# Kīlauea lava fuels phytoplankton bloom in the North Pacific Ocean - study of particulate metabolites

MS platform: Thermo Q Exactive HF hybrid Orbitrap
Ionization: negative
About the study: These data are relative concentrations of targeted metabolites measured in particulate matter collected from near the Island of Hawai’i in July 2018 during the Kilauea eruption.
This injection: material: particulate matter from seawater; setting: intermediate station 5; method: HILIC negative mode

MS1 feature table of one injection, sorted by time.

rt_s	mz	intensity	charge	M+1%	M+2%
1080	207.953	1.4e5	-	-	-
1080	133.017	9.8e4	-	-	-
1082	184.937	9.0e4	-	-	-
1083	560.877	8.9e4	-	-	-
1083	135.982	8.0e4	-	-	-
1084	87.008	5.8e4	-	-	-
1085	212.835	1.1e5	-	-	-
1085	60.957	2.5e5	-	-	-
1085	88.003	7.1e4	-	-	-
1086	60.975	1.2e5	-	-	-
1086	171.138	1.1e5	-	-	-
1087	61.007	1.3e5	-	-	-
1087	140.965	9.8e4	-	-	-
1088	228.070	8.4e4	-	-	-
1089	143.071	6.0e4	-	-	-
1091	61.027	2.1e5	-	-	-
1091	240.871	6.8e4	-	-	-
1091	92.966	5.7e4	-	-	-
1092	165.019	6.8e4	-	-	-
1093	109.040	2.5e5	-	-	-
1093	145.051	1.7e5	-	-	-
1093	134.960	8.0e4	-	-	-
1093	199.170	6.8e4	-	-	-
1094	132.056	1.9e5	-	-	-
1094	91.029	1.8e5	-	-	-
1094	60.947	1.7e5	-	-	-
1094	103.039	6.8e4	-	-	-
1095	264.943	1.0e5	-	-	-
1095	89.023	7.5e4	-	-	-
1096	61.010	1.0e5	-	-	-
1096	161.979	7.6e4	-	-	-
1097	263.912	9.6e4	-	-	-
1097	96.976	7.1e4	-	-	-
1097	234.948	6.7e4	-	-	-
1098	346.872	2.9e5	-	-	-
1098	95.979	1.5e5	-	-	-
1098	61.004	1.2e5	-	-	-
1099	60.967	1.4e5	-	-	-
1099	98.024	9.6e4	-	-	-
1100	60.957	2.0e5	-	-	-
1100	60.974	1.2e5	-	-	-
1100	228.070	9.1e4	-	-	-
1101	184.938	7.9e4	-	-	-
1101	199.170	7.4e4	-	-	-
1101	152.034	5.4e4	-	-	-
1104	227.751	1.5e5	-	-	-
1104	162.976	1.1e5	-	-	-
1105	251.921	9.9e4	-	-	-
1107	98.955	5.4e4	-	-	-
1109	348.870	2.0e5	-	-	-
1109	134.960	7.5e4	-	-	-
1109	363.872	6.3e4	-	-	-
1111	61.017	2.1e5	-	-	-
1112	263.913	9.7e4	-	-	-
1114	60.957	2.0e5	-	-	-
1117	161.979	7.9e4	-	-	-
1119	184.937	6.0e4	-	-	-
1120	61.010	1.0e5	-	-	-
1120	112.985	9.4e4	-	-	-
1120	96.976	6.8e4	-	-	-
1121	60.979	1.1e5	-	-	-
1121	199.170	7.0e4	-	-	-
1121	250.923	8.2e4	-	-	-
1121	224.878	7.6e4	-	-	-
1121	306.897	5.7e4	-	-	-
1122	135.982	8.7e4	-	-	-
1123	218.970	1.2e5	-	-	-
1125	228.070	7.4e4	-	-	-
1125	234.947	5.8e4	-	-	-
1128	129.091	9.7e4	-	-	-
1128	64.000	8.6e4	-	-	-
1128	129.055	7.6e4	-	-	-
1130	91.029	1.6e5	-	-	-
1130	121.051	1.4e5	-	-	-
1130	61.008	1.2e5	-	-	-
1130	105.045	9.9e4	-	-	-
1130	118.041	9.3e4	-	-	-
1131	60.975	1.1e5	-	-	-
1131	109.941	9.1e4	-	-	-
1132	145.051	1.3e5	-	-	-
1132	148.051	1.3e5	-	-	-
1132	66.009	1.3e5	-	-	-
1132	122.035	1.2e5	-	-	-
1132	212.834	8.7e4	-	-	-
1132	109.040	3.2e5	-	-	-
1132	138.019	8.6e4	-	-	-
1134	78.958	9.9e4	-	-	-
1135	158.925	1.8e5	-	-	-
1135	227.752	1.4e5	-	-	-
1136	118.941	1.7e5	-	-	-
1137	560.877	1.0e5	-	-	-
1139	61.017	2.3e5	-	-	-
1139	319.887	7.3e4	-	-	-
1139	234.947	5.8e4	-	-	-
1140	214.081	2.3e5	-	-	-
1140	61.036	1.8e5	-	-	-
1140	136.051	1.2e5	-	-	-
1140	139.937	6.4e4	-	-	-
1141	60.947	2.2e5	-	-	-
1141	162.976	1.0e5	-	-	-
